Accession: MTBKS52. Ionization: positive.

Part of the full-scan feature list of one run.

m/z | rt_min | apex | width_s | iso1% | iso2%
201.116 | 2.73 | 3.1e1 | 5 | - | -
177.048 | 2.76 | 1.6e1 | 4 | - | -
130.009 | 2.76 | 1.5e1 | 3 | - | -
422.142 | 2.78 | 2.1e1 | 3 | - | -
130.971 | 2.82 | 4.8e1 | 59 | - | -
145.930 | 2.82 | 1.3e1 | 4 | - | -
111.025 | 2.82 | 2.3e1 | 10 | - | -
159.031 | 2.83 | 4.5e1 | 3 | - | -
132.108 | 2.85 | 3.5e1 | 3 | - | -
254.083 | 2.85 | 1.8e1 | 4 | - | -
143.122 | 2.88 | 2.0e1 | 4 | - | -
231.166 | 2.90 | 7.7e1 | 3 | - | -
363.147 | 2.90 | 6.3e1 | 3 | 21 | -
158.006 | 2.90 | 3.1e1 | 11 | - | -
816.337 | 2.90 | 1.4e1 | 6 | - | -
243.129 | 2.93 | 7.1e1 | 3 | - | -
135.104 | 2.93 | 3.3e1 | 3 | - | -
111.024 | 2.94 | 2.4e1 | 12 | - | -
261.142 | 2.94 | 1.6e1 | 4 | - | -
328.179 | 2.94 | 1.4e1 | 5 | - | -
116.077 | 2.98 | 1.4e1 | 6 | - | -
158.002 | 2.99 | 3.4e1 | 7 | - | -
130.967 | 3.04 | 3.8e1 | 8 | - | -
141.961 | 3.04 | 3.4e1 | 12 | - | -
503.105 | 3.05 | 1.9e1 | 3 | - | -
206.041 | 3.07 | 3.5e1 | 4 | - | -
102.019 | 3.08 | 1.8e1 | 12 | - | -
757.130 | 3.10 | 5.4e1 | 5 | - | -
389.190 | 3.11 | 2.2e1 | 2 | - | -
406.028 | 3.11 | 2.0e1 | 3 | - | -
116.078 | 3.11 | 1.5e1 | 4 | - | -
758.118 | 3.12 | 2.7e1 | 4 | - | -
113.969 | 3.14 | 6.8e1 | 32 | - | -
886.138 | 3.14 | 5.2e1 | 5 | - | -
887.167 | 3.15 | 2.6e1 | 3 | - | -
223.107 | 3.18 | 4.2e1 | 4 | - | -
158.005 | 3.19 | 3.0e1 | 13 | - | -
574.193 | 3.19 | 1.6e1 | 3 | - | -
114.975 | 3.19 | 1.4e1 | 3 | - | -
146.061 | 3.20 | 3.9e1 | 2 | - | -
209.091 | 3.20 | 2.3e1 | 4 | - | -
249.071 | 3.22 | 5.6e1 | 4 | - | -
353.070 | 3.22 | 4.9e1 | 3 | - | -
140.048 | 3.22 | 2.4e1 | 3 | - | -
295.153 | 3.23 | 4.3e1 | 4 | - | -
743.146 | 3.24 | 3.1e1 | 3 | - | -
302.124 | 3.24 | 2.2e1 | 3 | - | -
102.019 | 3.26 | 1.7e1 | 6 | - | -
728.164 | 3.27 | 2.2e1 | 4 | - | -
111.023 | 3.32 | 2.5e1 | 36 | - | -
111.982 | 3.32 | 1.6e1 | 4 | - | -
128.952 | 3.33 | 3.7e1 | 5 | - | -
757.164 | 3.35 | 6.2e1 | 3 | - | -
145.087 | 3.37 | 2.0e1 | 3 | - | -
599.122 | 3.37 | 6.4e1 | 5 | - | -
730.095 | 3.37 | 4.8e1 | 3 | - | -
916.147 | 3.37 | 4.4e1 | 3 | - | -
917.164 | 3.38 | 2.2e1 | 3 | - | -
158.004 | 3.39 | 3.3e1 | 4 | - | -
147.046 | 3.42 | 6.2e1 | 4 | - | -
113.968 | 3.42 | 5.3e1 | 31 | - | -
693.034 | 3.46 | 6.1e1 | 4 | - | -
115.971 | 3.47 | 1.6e1 | 8 | - | -
788.164 | 3.48 | 2.6e1 | 4 | - | -
111.985 | 3.48 | 1.4e1 | 8 | - | -
583.127 | 3.49 | 2.5e1 | 2 | - | -
130.973 | 3.50 | 5.5e1 | 3 | - | -
344.168 | 3.50 | 1.5e1 | 5 | - | -
177.050 | 3.52 | 1.6e1 | 6 | - | -
128.956 | 3.53 | 4.1e1 | 17 | - | -
158.004 | 3.53 | 2.9e1 | 4 | - | -
594.768 | 3.55 | 4.3e1 | 2 | - | -
130.968 | 3.55 | 3.8e1 | 7 | - | -
102.016 | 3.55 | 1.6e1 | 5 | - | -
457.089 | 3.56 | 5.6e1 | 6 | - | -
117.095 | 3.56 | 5.4e1 | 3 | - | -
127.077 | 3.56 | 4.6e1 | 3 | - | -
377.156 | 3.56 | 1.9e1 | 3 | - | -
279.131 | 3.57 | 3.2e1 | 3 | - | -
147.051 | 3.58 | 1.4e1 | 4 | - | -
612.068 | 3.59 | 1.8e1 | 5 | - | -
1163.198 | 3.60 | 6.3e1 | 2 | - | -
603.091 | 3.60 | 5.1e1 | 4 | 28 | -
437.155 | 3.61 | 3.0e1 | 7 | - | -
611.089 | 3.61 | 3.0e1 | 4 | - | -
158.006 | 3.61 | 2.4e1 | 5 | - | -
595.101 | 3.61 | 1.9e1 | 6 | - | -
318.017 | 3.61 | 1.4e1 | 3 | - | -
130.162 | 3.64 | 3.0e1 | 4 | - | -
501.100 | 3.64 | 2.3e1 | 3 | - | -
186.953 | 3.65 | 2.4e1 | 4 | - | -
295.154 | 3.66 | 4.6e1 | 2 | - | -
467.089 | 3.67 | 7.8e1 | 3 | - | -
727.132 | 3.67 | 5.4e1 | 5 | - | -
147.045 | 3.69 | 4.5e1 | 3 | - | -
128.952 | 3.69 | 3.6e1 | 3 | - | -
293.106 | 3.69 | 3.3e1 | 3 | - | -
479.045 | 3.69 | 1.8e1 | 4 | - | -
130.015 | 3.70 | 1.4e1 | 5 | - | -
330.097 | 3.70 | 1.4e1 | 3 | - | -
741.139 | 3.73 | 1.5e1 | 6 | - | -
111.022 | 3.74 | 2.2e1 | 5 | - | -
113.970 | 3.75 | 4.9e1 | 13 | - | -
158.005 | 3.75 | 3.6e1 | 10 | - | -
728.143 | 3.75 | 1.8e1 | 5 | - | -
195.061 | 3.75 | 1.4e1 | 6 | - | -
130.013 | 3.75 | 1.6e1 | 3 | - | -
130.971 | 3.76 | 4.4e1 | 11 | - | -
245.179 | 3.77 | 4.9e1 | 3 | - | -
596.133 | 3.78 | 6.0e1 | 5 | - | -
1795.200 | 3.79 | 5.8e1 | 4 | - | -
680.026 | 3.79 | 5.6e1 | 5 | - | -
1794.154 | 3.79 | 4.7e1 | 3 | - | -
597.107 | 3.80 | 7.5e1 | 6 | 27 | -
1744.291 | 3.80 | 7.1e1 | 3 | - | -
608.569 | 3.80 | 5.5e1 | 6 | 72 | -
1773.262 | 3.80 | 3.3e1 | 3 | - | -
1185.142 | 3.80 | 3.3e1 | 4 | - | -
1194.184 | 3.80 | 1.9e1 | 3 | - | -
610.074 | 3.80 | 1.8e1 | 4 | - | -
607.563 | 3.81 | 6.7e1 | 5 | - | -
681.022 | 3.81 | 5.9e1 | 4 | - | -
581.680 | 3.81 | 5.7e1 | 3 | - | -
580.761 | 3.81 | 5.2e1 | 4 | - | -
603.087 | 3.81 | 7.4e1 | 7 | - | -
407.150 | 3.81 | 4.1e1 | 6 | - | -
338.535 | 3.81 | 3.3e1 | 4 | - | -
141.967 | 3.83 | 2.2e1 | 3 | - | -
128.955 | 3.84 | 2.7e1 | 3 | - | -
676.033 | 3.85 | 1.6e1 | 6 | - | -
409.162 | 3.86 | 4.9e1 | 2 | - | -
158.008 | 3.86 | 2.5e1 | 4 | - | -
1184.164 | 3.86 | 2.1e1 | 3 | - | -
986.225 | 3.86 | 2.1e1 | 5 | - | -
629.093 | 3.86 | 1.9e1 | 8 | - | -
600.070 | 3.87 | 4.3e1 | 3 | - | -
225.144 | 3.87 | 3.7e1 | 3 | - | -
189.131 | 3.87 | 3.1e1 | 3 | - | -
581.869 | 3.87 | 2.8e1 | 4 | - | -
1200.119 | 3.87 | 2.6e1 | 3 | - | -
422.138 | 3.88 | 7.7e1 | 3 | - | -
341.125 | 3.88 | 5.1e1 | 3 | - | -
599.565 | 3.88 | 2.5e1 | 3 | - | -
587.091 | 3.89 | 5.0e1 | 3 | - | -
593.076 | 3.89 | 1.9e1 | 4 | - | -
897.080 | 3.91 | 1.8e1 | 3 | - | -
1277.108 | 3.92 | 4.5e1 | 3 | - | -
385.106 | 3.92 | 4.3e1 | 4 | - | -
635.088 | 3.92 | 4.1e1 | 3 | - | -
627.117 | 3.93 | 4.8e1 | 3 | - | -
627.104 | 3.94 | 4.6e1 | 4 | 48 | -
158.002 | 3.97 | 3.0e1 | 8 | - | -
757.161 | 3.97 | 6.5e1 | 4 | 41 | -
111.022 | 3.98 | 2.4e1 | 6 | - | -
130.012 | 3.98 | 1.7e1 | 5 | - | -
102.020 | 3.98 | 1.7e1 | 11 | - | -
115.971 | 4.00 | 1.7e1 | 3 | - | -
111.993 | 4.00 | 1.3e1 | 5 | - | -
113.969 | 4.01 | 4.3e1 | 6 | - | -
765.300 | 4.01 | 2.1e1 | 4 | - | -
130.972 | 4.02 | 4.3e1 | 17 | - | -
141.963 | 4.02 | 3.4e1 | 10 | - | -
209.152 | 4.03 | 5.0e1 | 3 | - | -
403.230 | 4.03 | 1.6e1 | 4 | - | -
155.072 | 4.03 | 1.5e1 | 3 | - | -
1151.179 | 4.05 | 6.3e1 | 3 | - | -
593.082 | 4.05 | 4.2e1 | 2 | - | -
603.071 | 4.05 | 3.9e1 | 5 | - | -
568.920 | 4.06 | 6.5e1 | 3 | - | -
529.109 | 4.06 | 2.4e1 | 3 | - | -
927.106 | 4.08 | 2.8e1 | 3 | - | -
701.038 | 4.09 | 5.7e1 | 4 | - | -
436.000 | 4.09 | 4.3e1 | 3 | - | -
409.012 | 4.09 | 1.3e1 | 4 | - | -
581.105 | 4.10 | 5.6e1 | 5 | - | -
401.128 | 4.11 | 1.7e1 | 3 | - | -
431.072 | 4.12 | 7.4e1 | 2 | - | -
447.071 | 4.12 | 3.3e1 | 3 | - | -
151.042 | 4.13 | 5.8e1 | 3 | - | -
128.955 | 4.13 | 3.5e1 | 11 | - | -
582.102 | 4.13 | 1.4e1 | 6 | - | -
159.103 | 4.14 | 4.4e1 | 2 | - | -
618.027 | 4.15 | 7.4e1 | 3 | - | -
603.076 | 4.15 | 4.1e1 | 6 | - | -
1182.118 | 4.16 | 6.4e1 | 3 | - | -
592.068 | 4.17 | 5.6e1 | 3 | - | -
1694.284 | 4.17 | 4.6e1 | 3 | - | -
664.023 | 4.17 | 4.4e1 | 6 | - | -
665.034 | 4.17 | 3.7e1 | 4 | - | -
569.102 | 4.17 | 3.4e1 | 5 | - | -
591.575 | 4.17 | 2.4e1 | 3 | - | -
568.706 | 4.17 | 2.4e1 | 5 | - | -
1186.122 | 4.17 | 2.0e1 | 4 | - | -
584.083 | 4.17 | 1.7e1 | 4 | - | -
303.132 | 4.18 | 4.9e1 | 2 | - | -
199.059 | 4.19 | 2.5e1 | 3 | - | -
725.097 | 4.19 | 1.9e1 | 3 | - | -
933.098 | 4.19 | 1.7e1 | 4 | - | -
111.988 | 4.19 | 1.5e1 | 7 | - | -
593.105 | 4.21 | 3.0e1 | 7 | - | -
177.056 | 4.22 | 5.0e1 | 3 | - | -
158.964 | 4.24 | 7.4e1 | 11 | - | -
612.123 | 4.25 | 3.9e1 | 4 | - | -
610.229 | 4.25 | 3.8e1 | 5 | - | -
332.104 | 4.25 | 4.9e1 | 3 | - | -
581.106 | 4.25 | 3.0e1 | 4 | - | -
340.066 | 4.25 | 2.4e1 | 5 | - | -
633.086 | 4.29 | 4.4e1 | 5 | - | -
1211.200 | 4.29 | 4.1e1 | 2 | - | -
619.098 | 4.30 | 3.2e1 | 4 | - | -
601.563 | 4.30 | 1.6e1 | 5 | - | -
338.068 | 4.32 | 4.8e1 | 4 | - | -
578.111 | 4.32 | 1.6e1 | 2 | - | -
186.957 | 4.33 | 3.3e1 | 7 | - | -
611.125 | 4.34 | 6.7e1 | 7 | - | -
158.962 | 4.35 | 7.5e1 | 7 | - | -
112.021 | 4.35 | 1.3e1 | 5 | - | -
158.005 | 4.36 | 3.3e1 | 19 | - | -
126.092 | 4.36 | 1.8e1 | 2 | - | -
128.952 | 4.36 | 3.4e1 | 5 | - | -
141.963 | 4.36 | 2.5e1 | 3 | - | -
581.099 | 4.36 | 1.8e1 | 4 | - | -
395.078 | 4.38 | 6.6e1 | 3 | - | -
472.010 | 4.38 | 2.5e1 | 2 | - | -
147.047 | 4.38 | 2.5e1 | 3 | - | -
1514.249 | 4.39 | 4.8e1 | 2 | - | -
536.186 | 4.39 | 3.3e1 | 4 | - | -
771.146 | 4.40 | 5.2e1 | 2 | - | -
664.033 | 4.40 | 3.1e1 | 4 | - | -
542.183 | 4.40 | 2.8e1 | 3 | - | -
102.017 | 4.41 | 1.6e1 | 10 | - | -
1573.248 | 4.41 | 5.8e1 | 3 | - | -
840.058 | 4.41 | 3.5e1 | 3 | - | -
841.060 | 4.42 | 5.2e1 | 4 | - | -
1304.144 | 4.42 | 5.1e1 | 3 | 60 | -
373.225 | 4.42 | 3.5e1 | 4 | - | -
1413.248 | 4.42 | 3.4e1 | 3 | - | -
651.574 | 4.42 | 2.7e1 | 3 | - | -
803.126 | 4.42 | 2.7e1 | 3 | - | -
792.348 | 4.42 | 2.3e1 | 3 | - | -
219.097 | 4.43 | 6.5e1 | 2 | - | -
768.039 | 4.43 | 1.9e1 | 3 | - | -
1272.211 | 4.43 | 1.8e1 | 2 | - | -
177.055 | 4.43 | 1.4e1 | 7 | - | -
624.650 | 4.44 | 3.9e1 | 4 | - | -
802.140 | 4.44 | 2.9e1 | 5 | - | -
340.040 | 4.44 | 2.7e1 | 3 | - | -
664.046 | 4.44 | 2.4e1 | 4 | - | -
918.304 | 4.44 | 2.1e1 | 5 | - | -
804.040 | 4.46 | 2.5e1 | 4 | 172 | -
339.065 | 4.46 | 2.4e1 | 3 | - | -
577.114 | 4.46 | 3.9e1 | 7 | - | -
158.006 | 4.46 | 2.8e1 | 3 | - | -
528.244 | 4.46 | 2.3e1 | 3 | - | -
209.077 | 4.46 | 2.1e1 | 5 | - | -
128.955 | 4.47 | 3.4e1 | 6 | - | -
111.023 | 4.47 | 3.1e1 | 14 | - | -
130.012 | 4.48 | 1.5e1 | 12 | - | -
496.186 | 4.50 | 7.1e1 | 4 | 42 | -
736.681 | 4.50 | 4.5e1 | 4 | - | -
186.954 | 4.50 | 3.0e1 | 13 | - | -
772.154 | 4.51 | 2.8e1 | 4 | - | -
611.125 | 4.52 | 6.6e1 | 11 | - | -
374.212 | 4.52 | 6.0e1 | 3 | - | -
777.025 | 4.52 | 6.0e1 | 3 | - | -
141.964 | 4.52 | 3.3e1 | 11 | - | -
580.131 | 4.52 | 1.8e1 | 4 | - | -
685.310 | 4.52 | 1.7e1 | 4 | - | -
332.208 | 4.53 | 7.4e1 | 3 | - | -
201.124 | 4.53 | 2.0e1 | 2 | - | -
507.093 | 4.53 | 1.5e1 | 3 | - | -
686.804 | 4.54 | 1.3e1 | 3 | - | -
112.022 | 4.57 | 1.6e1 | 8 | - | -
609.141 | 4.58 | 6.2e1 | 5 | - | -
316.209 | 4.60 | 3.6e1 | 3 | - | -
113.969 | 4.61 | 5.7e1 | 26 | - | -
110.024 | 4.61 | 1.5e1 | 10 | - | -
356.216 | 4.62 | 5.3e1 | 3 | - | -
363.128 | 4.63 | 4.8e1 | 3 | - | -
163.130 | 4.63 | 5.5e1 | 3 | - | -
102.018 | 4.63 | 1.7e1 | 19 | - | -
767.098 | 4.64 | 2.1e1 | 4 | - | -
137.062 | 4.65 | 7.9e1 | 2 | - | -
594.121 | 4.65 | 7.8e1 | 4 | - | -
670.117 | 4.65 | 7.1e1 | 4 | - | -
609.147 | 4.66 | 7.2e1 | 4 | - | -
610.140 | 4.66 | 2.2e1 | 3 | - | -
615.006 | 4.68 | 2.7e1 | 2 | - | -
561.124 | 4.68 | 1.9e1 | 3 | - | -
565.119 | 4.68 | 2.5e1 | 5 | - | -
318.177 | 4.68 | 2.0e1 | 3 | - | -
626.140 | 4.68 | 2.0e1 | 5 | - | -
540.199 | 4.69 | 6.6e1 | 4 | - | -
332.143 | 4.69 | 4.2e1 | 3 | - | -
289.980 | 4.69 | 3.5e1 | 3 | - | -
578.121 | 4.69 | 2.1e1 | 3 | - | -
334.964 | 4.69 | 1.6e1 | 3 | - | -
263.081 | 4.70 | 2.3e1 | 3 | - | -
533.161 | 4.73 | 3.9e1 | 3 | - | -
831.167 | 4.74 | 5.9e1 | 2 | - | -
111.025 | 4.74 | 3.0e1 | 12 | - | -
756.282 | 4.74 | 2.4e1 | 2 | - | -
735.841 | 4.74 | 1.8e1 | 5 | - | -
963.195 | 4.74 | 1.8e1 | 3 | - | -
698.682 | 4.76 | 2.0e1 | 3 | 115 | -
434.009 | 4.76 | 1.6e1 | 3 | - | -
141.958 | 4.77 | 2.9e1 | 2 | - | -
756.265 | 4.78 | 1.5e1 | 5 | - | -
355.094 | 4.79 | 1.5e1 | 5 | - | -
112.021 | 4.79 | 1.4e1 | 7 | - | -
110.019 | 4.79 | 1.3e1 | 5 | - | -
677.154 | 4.79 | 3.0e1 | 4 | - | -
577.116 | 4.80 | 7.6e1 | 17 | 41 | -
128.956 | 4.81 | 3.9e1 | 17 | - | -
207.061 | 4.81 | 3.6e1 | 3 | - | -
165.053 | 4.84 | 5.0e1 | 3 | - | -
1135.122 | 4.84 | 4.3e1 | 2 | - | -
1134.114 | 4.84 | 3.2e1 | 3 | - | -
854.069 | 4.85 | 7.3e1 | 3 | - | -
839.091 | 4.85 | 3.5e1 | 4 | - | -
1655.187 | 4.85 | 2.8e1 | 2 | - | -
813.106 | 4.85 | 2.8e1 | 5 | - | -
827.600 | 4.85 | 2.7e1 | 3 | - | -
858.062 | 4.85 | 1.4e1 | 2 | - | -
855.071 | 4.85 | 7.2e1 | 3 | - | -
1571.285 | 4.85 | 6.9e1 | 2 | 85 | 53
195.064 | 4.85 | 4.4e1 | 2 | - | -
1105.107 | 4.85 | 1.9e1 | 3 | - | -
333.081 | 4.86 | 5.6e1 | 4 | - | -
1601.286 | 4.86 | 4.1e1 | 3 | - | -
809.087 | 4.86 | 3.4e1 | 4 | - | -
856.090 | 4.86 | 3.1e1 | 4 | - | -
1626.227 | 4.86 | 2.8e1 | 4 | - | -
158.000 | 4.86 | 2.4e1 | 5 | - | -
746.603 | 4.86 | 1.6e1 | 4 | - | -
1595.209 | 4.87 | 6.4e1 | 3 | - | -
1264.216 | 4.87 | 5.6e1 | 3 | - | -
1542.283 | 4.87 | 5.4e1 | 3 | 55 | -
1594.183 | 4.88 | 5.3e1 | 4 | - | -
798.105 | 4.88 | 3.2e1 | 2 | - | -
565.127 | 4.88 | 2.7e1 | 3 | - | -
648.019 | 4.89 | 3.7e1 | 3 | - | -
649.042 | 4.89 | 2.9e1 | 4 | - | -
413.539 | 4.89 | 1.5e1 | 4 | - | -
875.170 | 4.89 | 1.4e1 | 6 | - | -
625.136 | 4.90 | 6.1e1 | 3 | - | -
341.116 | 4.90 | 1.8e1 | 4 | - | -
348.065 | 4.91 | 3.7e1 | 4 | - | -
851.187 | 4.92 | 6.6e1 | 3 | - | -
729.462 | 4.92 | 1.6e1 | 4 | - | -
207.063 | 4.94 | 7.5e1 | 2 | - | -
366.190 | 4.94 | 2.6e1 | 2 | - | -
319.036 | 4.94 | 2.1e1 | 3 | - | -
343.117 | 4.96 | 1.9e1 | 4 | - | -
355.103 | 4.96 | 6.9e1 | 4 | - | -
130.010 | 4.96 | 1.4e1 | 3 | - | -
331.136 | 4.97 | 6.8e1 | 3 | - | -
495.098 | 4.97 | 4.6e1 | 4 | 33 | -
625.256 | 4.97 | 1.7e1 | 5 | - | -
803.169 | 5.01 | 2.9e1 | 5 | - | -
624.230 | 5.01 | 3.7e1 | 4 | - | -
438.079 | 5.02 | 7.0e1 | 3 | - | -
189.090 | 5.02 | 3.9e1 | 3 | - | -
773.136 | 5.04 | 1.8e1 | 5 | - | -
493.099 | 5.05 | 4.5e1 | 4 | - | -
331.066 | 5.06 | 6.5e1 | 3 | - | -
596.249 | 5.06 | 4.8e1 | 3 | - | -
589.152 | 5.06 | 4.3e1 | 4 | - | -
111.990 | 5.06 | 1.5e1 | 10 | - | -
589.162 | 5.07 | 5.5e1 | 5 | - | -
131.085 | 5.07 | 2.0e1 | 2 | - | -
158.002 | 5.09 | 4.1e1 | 12 | - | -
447.154 | 5.11 | 4.9e1 | 2 | - | -
442.198 | 5.11 | 3.2e1 | 2 | - | -
358.250 | 5.12 | 2.5e1 | 3 | - | -
127.038 | 5.12 | 1.6e1 | 3 | - | -
833.137 | 5.12 | 1.3e1 | 4 | - | -
351.052 | 5.12 | 3.6e1 | 5 | - | -
594.227 | 5.13 | 7.2e1 | 7 | - | -
186.958 | 5.13 | 3.4e1 | 5 | - | -
787.148 | 5.14 | 7.1e1 | 4 | - | -
110.022 | 5.14 | 1.5e1 | 17 | - | -
102.020 | 5.15 | 1.5e1 | 11 | - | -
393.181 | 5.16 | 2.4e1 | 4 | - | -
824.055 | 5.16 | 1.5e1 | 3 | - | -
595.227 | 5.17 | 2.3e1 | 4 | - | -
800.108 | 5.18 | 4.5e1 | 3 | - | -
115.970 | 5.18 | 1.6e1 | 7 | - | -
112.018 | 5.19 | 2.3e1 | 8 | - | -
656.162 | 5.20 | 1.8e1 | 3 | - | -
433.087 | 5.21 | 4.4e1 | 4 | - | -
655.136 | 5.21 | 4.0e1 | 5 | - | -
504.164 | 5.21 | 3.1e1 | 2 | - | -
111.990 | 5.21 | 1.5e1 | 8 | - | -
357.119 | 5.22 | 6.8e1 | 3 | - | -
128.955 | 5.22 | 4.3e1 | 6 | - | -
186.956 | 5.22 | 3.7e1 | 2 | - | -
393.174 | 5.23 | 4.0e1 | 3 | - | -
123.046 | 5.23 | 3.7e1 | 4 | - | -
263.960 | 5.23 | 3.3e1 | 3 | - | -
